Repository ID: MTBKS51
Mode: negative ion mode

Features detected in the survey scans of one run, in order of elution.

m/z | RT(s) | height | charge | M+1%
572.439 | 1057 | 3.3e1 | - | -
203.870 | 1057 | 2.6e1 | - | -
753.506 | 1057 | 8.8e0 | - | -
647.541 | 1057 | 3.8e1 | - | -
312.835 | 1057 | 1.0e1 | - | -
102.960 | 1058 | 1.0e1 | - | -
715.499 | 1059 | 6.1e0 | - | -
901.662 | 1060 | 1.4e1 | - | -
390.908 | 1060 | 2.5e1 | - | -
713.506 | 1060 | 2.3e1 | - | -
452.331 | 1060 | 1.6e1 | - | -
125.899 | 1061 | 3.4e1 | - | -
136.864 | 1061 | 2.3e1 | - | -
102.955 | 1061 | 1.6e1 | - | -
694.537 | 1061 | 4.2e1 | - | -
713.186 | 1062 | 2.3e1 | - | -
925.220 | 1062 | 1.6e1 | - | -
806.661 | 1062 | 1.5e1 | - | -
467.327 | 1063 | 2.7e1 | - | -
486.292 | 1063 | 1.5e1 | - | -
118.900 | 1063 | 1.4e1 | - | -
806.621 | 1064 | 1.5e1 | - | -
225.792 | 1064 | 1.4e1 | - | -
795.608 | 1064 | 7.1e0 | - | -
102.932 | 1064 | 1.0e1 | - | -
451.335 | 1065 | 4.5e1 | - | -
135.899 | 1065 | 2.3e1 | - | -
925.243 | 1065 | 1.9e1 | - | -
682.510 | 1065 | 2.8e1 | - | -
747.464 | 1065 | 6.1e0 | - | -
132.866 | 1066 | 3.0e1 | - | -
125.929 | 1066 | 2.0e1 | - | -
572.438 | 1067 | 2.5e1 | - | -
263.167 | 1067 | 2.4e1 | - | -
386.826 | 1067 | 6.1e0 | - | -
162.935 | 1071 | 4.1e1 | - | -
208.838 | 1071 | 3.5e1 | - | -
316.734 | 1073 | 4.1e1 | - | -
234.773 | 1073 | 2.3e1 | - | -
394.700 | 1074 | 3.8e1 | - | -
122.896 | 1074 | 3.1e1 | - | -
243.807 | 1074 | 4.3e1 | - | -
157.863 | 1074 | 3.2e1 | - | -
245.805 | 1074 | 3.1e1 | - | -
206.829 | 1074 | 2.9e1 | - | -
517.660 | 1074 | 2.8e1 | - | -
209.832 | 1075 | 2.9e1 | - | -
295.832 | 1075 | 2.1e1 | - | -
324.767 | 1075 | 2.9e1 | - | -
135.903 | 1076 | 3.7e1 | - | -
677.608 | 1076 | 3.1e1 | - | -
342.824 | 1076 | 2.6e1 | - | -
739.560 | 1076 | 2.5e1 | - | -
299.830 | 1076 | 2.4e1 | - | -
182.898 | 1076 | 4.3e1 | - | -
611.707 | 1076 | 3.9e1 | - | -
103.920 | 1076 | 3.5e1 | - | -
129.878 | 1076 | 3.0e1 | - | -
529.694 | 1076 | 2.8e1 | - | -
138.909 | 1076 | 2.8e1 | - | -
558.687 | 1076 | 2.6e1 | - | -
255.835 | 1076 | 2.4e1 | - | -
117.932 | 1076 | 2.4e1 | - | -
318.792 | 1076 | 2.3e1 | - | -
566.710 | 1077 | 3.9e1 | - | -
252.832 | 1077 | 3.7e1 | - | -
515.684 | 1077 | 3.7e1 | - | -
136.872 | 1077 | 3.6e1 | - | -
414.756 | 1077 | 3.6e1 | - | -
775.554 | 1077 | 2.7e1 | - | -
230.869 | 1077 | 1.9e1 | - | -
605.668 | 1077 | 3.1e1 | - | -
101.941 | 1077 | 2.2e1 | - | -
180.858 | 1077 | 2.0e1 | - | -
734.572 | 1077 | 1.6e1 | - | -
443.755 | 1078 | 3.4e1 | - | -
804.562 | 1078 | 2.8e1 | - | -
652.656 | 1078 | 2.4e1 | - | -
742.570 | 1078 | 2.3e1 | - | -
632.622 | 1078 | 2.1e1 | - | -
629.650 | 1078 | 2.1e1 | - | -
659.627 | 1078 | 2.0e1 | - | -
511.687 | 1078 | 1.5e1 | - | -
819.544 | 1078 | 1.4e1 | - | -
379.789 | 1078 | 4.2e1 | - | -
687.641 | 1078 | 3.3e1 | - | -
796.558 | 1078 | 2.3e1 | - | -
332.797 | 1078 | 2.3e1 | - | -
162.933 | 1078 | 2.2e1 | - | -
706.628 | 1078 | 2.1e1 | - | -
171.879 | 1078 | 1.8e1 | - | -
765.567 | 1078 | 1.7e1 | - | -
660.708 | 1078 | 1.1e1 | - | -
759.574 | 1079 | 3.6e1 | - | -
650.642 | 1079 | 3.0e1 | - | -
376.794 | 1079 | 2.5e1 | - | -
786.567 | 1079 | 1.6e1 | - | -
191.928 | 1079 | 1.4e1 | - | -
787.554 | 1079 | 1.3e1 | - | -
572.706 | 1079 | 3.2e1 | - | -
771.571 | 1079 | 2.4e1 | - | -
515.697 | 1079 | 2.3e1 | - | -
362.790 | 1079 | 2.2e1 | - | -
756.574 | 1079 | 1.7e1 | - | -
536.711 | 1079 | 1.1e1 | - | -
420.792 | 1080 | 4.4e1 | - | -
130.887 | 1080 | 1.9e1 | - | -
651.635 | 1080 | 1.8e1 | - | -
395.785 | 1080 | 1.6e1 | - | -
628.696 | 1080 | 1.4e1 | - | -
510.708 | 1080 | 1.0e1 | - | -
496.721 | 1080 | 3.7e1 | - | -
571.713 | 1080 | 3.0e1 | - | -
757.560 | 1080 | 2.4e1 | - | -
378.785 | 1080 | 2.4e1 | - | -
457.768 | 1080 | 2.0e1 | - | -
260.859 | 1080 | 1.7e1 | - | -
347.803 | 1081 | 2.9e1 | - | -
274.863 | 1081 | 1.9e1 | - | -
917.506 | 1081 | 1.3e1 | - | -
157.935 | 1081 | 1.1e1 | - | -
609.643 | 1081 | 3.1e1 | - | -
788.568 | 1081 | 2.7e1 | - | -
578.700 | 1081 | 2.7e1 | - | -
586.708 | 1081 | 2.2e1 | - | -
409.792 | 1081 | 1.1e1 | - | -
538.696 | 1082 | 2.3e1 | - | -
582.699 | 1082 | 2.3e1 | - | -
255.842 | 1082 | 1.3e1 | - | -
530.711 | 1082 | 1.1e1 | - | -
408.777 | 1082 | 4.4e1 | - | -
336.800 | 1082 | 3.4e1 | - | -
376.799 | 1082 | 2.5e1 | - | -
566.697 | 1083 | 3.6e1 | - | -
362.795 | 1083 | 2.3e1 | - | -
451.786 | 1083 | 2.2e1 | - | -
398.768 | 1083 | 1.4e1 | - | -
135.902 | 1083 | 1.4e1 | - | -
207.926 | 1083 | 1.1e1 | - | -
572.722 | 1083 | 2.1e1 | - | -
621.667 | 1083 | 1.4e1 | - | -
364.797 | 1084 | 3.9e1 | - | -
537.718 | 1084 | 3.5e1 | - | -
654.644 | 1084 | 3.1e1 | - | -
182.902 | 1084 | 2.3e1 | - | -
655.661 | 1084 | 1.9e1 | - | -
418.802 | 1084 | 1.6e1 | - | -
188.936 | 1084 | 1.1e1 | - | -
137.010 | 1084 | 4.0e1 | - | -
435.725 | 1084 | 2.4e1 | - | -
375.790 | 1084 | 2.2e1 | - | -
146.885 | 1084 | 1.5e1 | - | -
422.791 | 1084 | 1.5e1 | - | -
784.572 | 1084 | 1.2e1 | - | -
440.822 | 1084 | 1.1e1 | - | -
353.868 | 1084 | 8.1e0 | - | -
334.796 | 1085 | 4.3e1 | - | -
667.643 | 1085 | 1.3e1 | - | -
463.790 | 1085 | 9.8e0 | - | -
814.508 | 1085 | 9.1e0 | - | -
611.688 | 1085 | 2.9e1 | - | -
129.885 | 1085 | 2.0e1 | - | -
303.861 | 1085 | 1.2e1 | - | -
616.685 | 1085 | 1.2e1 | - | -
334.791 | 1086 | 3.9e1 | - | -
717.648 | 1086 | 1.0e1 | - | -
572.704 | 1087 | 2.2e1 | - | -
480.724 | 1087 | 1.9e1 | - | -
100.952 | 1087 | 1.7e1 | - | -
206.977 | 1087 | 1.3e1 | - | -
370.758 | 1087 | 7.1e0 | - | -
640.654 | 1087 | 2.0e1 | - | -
607.679 | 1087 | 1.8e1 | - | -
377.799 | 1087 | 1.7e1 | - | -
724.595 | 1087 | 1.2e1 | - | -
171.872 | 1087 | 1.0e1 | - | -
164.846 | 1087 | 6.1e0 | - | -
183.016 | 1088 | 1.5e1 | - | -
628.634 | 1088 | 1.1e1 | - | -
687.619 | 1088 | 1.9e1 | - | -
421.800 | 1088 | 1.7e1 | - | -
387.799 | 1088 | 1.3e1 | - | -
765.562 | 1089 | 1.1e1 | - | -
144.938 | 1089 | 7.8e0 | - | -
132.868 | 1089 | 7.1e0 | - | -
784.620 | 1089 | 4.1e0 | - | -
701.623 | 1089 | 1.0e1 | - | -
506.679 | 1089 | 7.1e0 | - | -
519.708 | 1089 | 6.1e0 | - | -
162.893 | 1090 | 1.1e1 | - | -
191.935 | 1090 | 9.9e0 | - | -
534.741 | 1090 | 9.1e0 | - | -
613.685 | 1090 | 1.6e1 | - | -
346.794 | 1090 | 1.2e1 | - | -
416.796 | 1090 | 9.8e0 | - | -
335.795 | 1091 | 1.5e1 | - | -
454.770 | 1091 | 9.1e0 | - | -
496.720 | 1091 | 1.8e1 | - | -
576.677 | 1091 | 1.3e1 | - | -
105.937 | 1091 | 1.1e1 | - | -
584.712 | 1091 | 7.1e0 | - | -
573.706 | 1091 | 7.1e0 | - | -
152.899 | 1092 | 2.7e1 | - | -
101.944 | 1092 | 1.1e1 | - | -
145.932 | 1092 | 2.6e1 | - | -
420.783 | 1092 | 2.5e1 | - | -
467.770 | 1092 | 1.4e1 | - | -
700.669 | 1092 | 8.2e0 | - | -
178.973 | 1092 | 8.1e0 | - | -
377.807 | 1093 | 1.4e1 | - | -
129.883 | 1093 | 1.2e1 | - | -
219.880 | 1093 | 9.1e0 | - | -
580.657 | 1093 | 6.1e0 | - | -
498.728 | 1093 | 1.3e1 | - | -
378.803 | 1094 | 6.7e0 | - | -
817.585 | 1094 | 6.1e0 | - | -
416.787 | 1095 | 1.2e1 | - | -
451.786 | 1095 | 9.1e0 | - | -
175.853 | 1095 | 9.1e0 | - | -
715.610 | 1095 | 3.0e0 | - | -
496.713 | 1096 | 2.0e1 | - | -
171.875 | 1096 | 1.2e1 | - | -
180.903 | 1096 | 9.1e0 | - | -
335.801 | 1096 | 8.7e0 | - | -
566.715 | 1096 | 1.1e1 | - | -
129.937 | 1096 | 5.6e0 | - | -
408.795 | 1097 | 1.3e1 | - | -
160.895 | 1097 | 1.3e1 | - | -
191.925 | 1097 | 7.9e0 | - | -
512.737 | 1097 | 7.1e0 | - | -
190.871 | 1097 | 1.0e1 | - | -
727.563 | 1097 | 4.1e0 | - | -
352.857 | 1098 | 3.1e1 | - | -
576.654 | 1098 | 8.1e0 | - | -
303.849 | 1098 | 7.1e0 | - | -
424.779 | 1098 | 1.4e1 | - | -
703.635 | 1098 | 8.4e0 | - | -
482.798 | 1098 | 7.1e0 | - | -
175.880 | 1098 | 6.1e0 | - | -
145.887 | 1098 | 5.3e0 | - | -
117.935 | 1099 | 9.1e0 | - | -
654.633 | 1099 | 8.1e0 | - | -
640.624 | 1099 | 6.5e0 | - | -
218.871 | 1099 | 3.6e1 | - | -
605.648 | 1099 | 7.1e0 | - | -
147.885 | 1099 | 3.0e0 | - | -
421.799 | 1100 | 8.7e0 | - | -
136.913 | 1100 | 7.8e0 | - | -
128.930 | 1100 | 6.1e0 | - | -
134.985 | 1101 | 9.3e0 | - | -
137.009 | 1101 | 4.5e1 | - | -
171.884 | 1101 | 8.1e0 | - | -
162.986 | 1101 | 5.1e0 | - | -
429.804 | 1101 | 4.1e0 | - | -
568.710 | 1102 | 1.6e1 | - | -
294.834 | 1102 | 9.1e0 | - | -
642.638 | 1102 | 7.1e0 | - | -
701.638 | 1102 | 6.7e0 | - | -
103.921 | 1102 | 1.7e1 | - | -
150.915 | 1102 | 1.1e1 | - | -
156.898 | 1102 | 1.0e1 | - | -
145.877 | 1102 | 8.1e0 | - | -
572.696 | 1102 | 7.1e0 | - | -
673.637 | 1102 | 5.1e0 | - | -
365.823 | 1103 | 6.1e0 | - | -
252.837 | 1103 | 5.5e0 | - | -
352.856 | 1104 | 2.5e1 | - | -
482.777 | 1104 | 7.0e0 | - | -
103.952 | 1104 | 5.1e0 | - | -
653.642 | 1104 | 4.1e0 | - | -
334.787 | 1104 | 2.3e1 | - | -
130.892 | 1104 | 9.9e0 | - | -
161.895 | 1104 | 8.1e0 | - | -
118.988 | 1104 | 4.1e0 | - | -
173.871 | 1105 | 4.1e1 | - | -
615.728 | 1105 | 1.0e1 | - | -
430.725 | 1105 | 5.1e0 | - | -
718.597 | 1105 | 4.1e0 | - | -
206.918 | 1105 | 4.1e0 | - | -
100.952 | 1106 | 7.1e0 | - | -
613.716 | 1106 | 6.1e0 | - | -
730.541 | 1106 | 5.1e0 | - | -
178.976 | 1107 | 9.1e0 | - | -
421.782 | 1107 | 9.1e0 | - | -
317.801 | 1107 | 3.0e0 | - | -
164.894 | 1108 | 9.1e0 | - | -
196.882 | 1108 | 5.9e0 | - | -
682.568 | 1108 | 2.0e0 | - | -
656.740 | 1108 | 4.1e0 | - | -
217.864 | 1109 | 3.5e1 | - | -
206.975 | 1109 | 1.4e1 | - | -
347.808 | 1109 | 5.1e0 | - | -
104.927 | 1109 | 3.0e0 | - | -
263.868 | 1109 | 3.3e1 | - | -
162.900 | 1109 | 1.4e1 | - | -
363.786 | 1109 | 7.1e0 | - | -
278.843 | 1109 | 5.1e0 | - | -
152.897 | 1110 | 2.0e1 | - | -
560.675 | 1110 | 6.1e0 | - | -
230.878 | 1110 | 4.1e0 | - | -
129.937 | 1110 | 3.0e0 | - | -
651.641 | 1110 | 3.0e0 | - | -
183.014 | 1110 | 1.5e1 | - | -
176.852 | 1110 | 3.0e0 | - | -
129.884 | 1111 | 9.1e0 | - | -
234.905 | 1111 | 4.1e0 | - | -
585.671 | 1111 | 3.0e0 | - | -
421.790 | 1111 | 1.1e1 | - | -
118.995 | 1111 | 6.1e0 | - | -
389.782 | 1111 | 3.4e0 | - | -
558.721 | 1111 | 2.0e0 | - | -
492.711 | 1112 | 4.1e0 | - | -
335.808 | 1112 | 8.1e0 | - | -
100.957 | 1112 | 3.0e0 | - | -
105.935 | 1113 | 7.6e0 | - | -
344.853 | 1113 | 5.1e0 | - | -
101.939 | 1113 | 1.1e1 | - | -
377.811 | 1113 | 5.1e0 | - | -
114.948 | 1113 | 4.1e0 | - | -
104.927 | 1113 | 3.0e0 | - | -
364.797 | 1114 | 1.6e1 | - | -
162.984 | 1114 | 1.0e1 | - | -
658.606 | 1114 | 4.1e0 | - | -
647.649 | 1114 | 2.0e0 | - | -
218.872 | 1114 | 2.0e1 | - | -
217.864 | 1115 | 2.5e1 | - | -
134.987 | 1115 | 9.1e0 | - | -
103.952 | 1115 | 3.6e0 | - | -
716.612 | 1115 | 5.1e0 | - | -
323.888 | 1115 | 3.0e0 | - | -
723.577 | 1116 | 5.1e0 | - | -
145.930 | 1116 | 1.6e1 | - | -
605.686 | 1116 | 5.1e0 | - | -
666.609 | 1116 | 2.0e0 | - | -
158.900 | 1117 | 9.2e0 | - | -
188.931 | 1117 | 5.9e0 | - | -
480.720 | 1117 | 4.1e0 | - | -
158.977 | 1117 | 2.0e0 | - | -
100.933 | 1118 | 9.1e0 | - | -
796.544 | 1118 | 2.0e0 | - | -
664.630 | 1118 | 2.0e0 | - | -
183.015 | 1118 | 1.5e1 | - | -
156.894 | 1118 | 8.1e0 | - | -
710.591 | 1118 | 3.0e0 | - | -
525.763 | 1119 | 3.0e0 | - | -
687.641 | 1119 | 3.0e0 | - | -
263.868 | 1119 | 3.3e1 | - | -
152.892 | 1119 | 8.2e0 | - | -
162.984 | 1120 | 1.4e1 | - | -
218.828 | 1120 | 6.1e0 | - | -
305.852 | 1120 | 3.0e0 | - | -
206.972 | 1120 | 1.5e1 | - | -
190.874 | 1120 | 1.1e1 | - | -
159.891 | 1120 | 1.1e1 | - | -
175.876 | 1120 | 4.1e0 | - | -
142.942 | 1120 | 3.0e0 | - | -
556.706 | 1120 | 2.0e0 | - | -
218.870 | 1121 | 1.7e1 | - | -
352.852 | 1121 | 1.6e1 | - | -
101.938 | 1121 | 9.1e0 | - | -
100.937 | 1121 | 7.4e0 | - | -
105.940 | 1121 | 5.1e0 | - | -
346.802 | 1121 | 3.0e0 | - | -
156.898 | 1121 | 1.0e1 | - | -
615.706 | 1121 | 9.1e0 | - | -
347.784 | 1121 | 4.1e0 | - | -
174.877 | 1122 | 1.9e1 | - | -
103.953 | 1122 | 5.1e0 | - | -
117.938 | 1122 | 5.1e0 | - | -
300.883 | 1122 | 5.1e0 | - | -
147.937 | 1122 | 2.0e0 | - | -
307.853 | 1123 | 2.1e1 | - | -
105.936 | 1123 | 5.1e0 | - | -
134.988 | 1123 | 1.1e1 | - | -
148.902 | 1123 | 3.0e0 | - | -
647.645 | 1123 | 2.0e0 | - | -
171.872 | 1124 | 4.1e0 | - | -
173.870 | 1124 | 2.5e1 | - | -
316.876 | 1124 | 4.3e0 | - | -
266.946 | 1124 | 3.0e0 | - | -
352.851 | 1125 | 1.3e1 | - | -
130.888 | 1125 | 4.1e0 | - | -
298.830 | 1125 | 4.1e0 | - | -
190.926 | 1126 | 2.9e1 | - | -
336.851 | 1126 | 1.2e1 | - | -
395.800 | 1126 | 4.1e0 | - | -
270.858 | 1126 | 3.0e0 | - | -
116.928 | 1126 | 1.7e1 | - | -
162.892 | 1126 | 1.7e1 | - | -
145.928 | 1126 | 1.3e1 | - | -
137.007 | 1127 | 3.8e1 | - | -
263.869 | 1127 | 2.6e1 | - | -
231.878 | 1127 | 2.0e0 | - | -
104.926 | 1127 | 6.1e0 | - | -
657.704 | 1127 | 2.0e0 | - | -
136.913 | 1128 | 5.1e0 | - | -
353.869 | 1128 | 2.0e0 | - | -
129.931 | 1128 | 5.1e0 | - | -
100.953 | 1128 | 4.3e0 | - | -
175.866 | 1128 | 3.9e0 | - | -
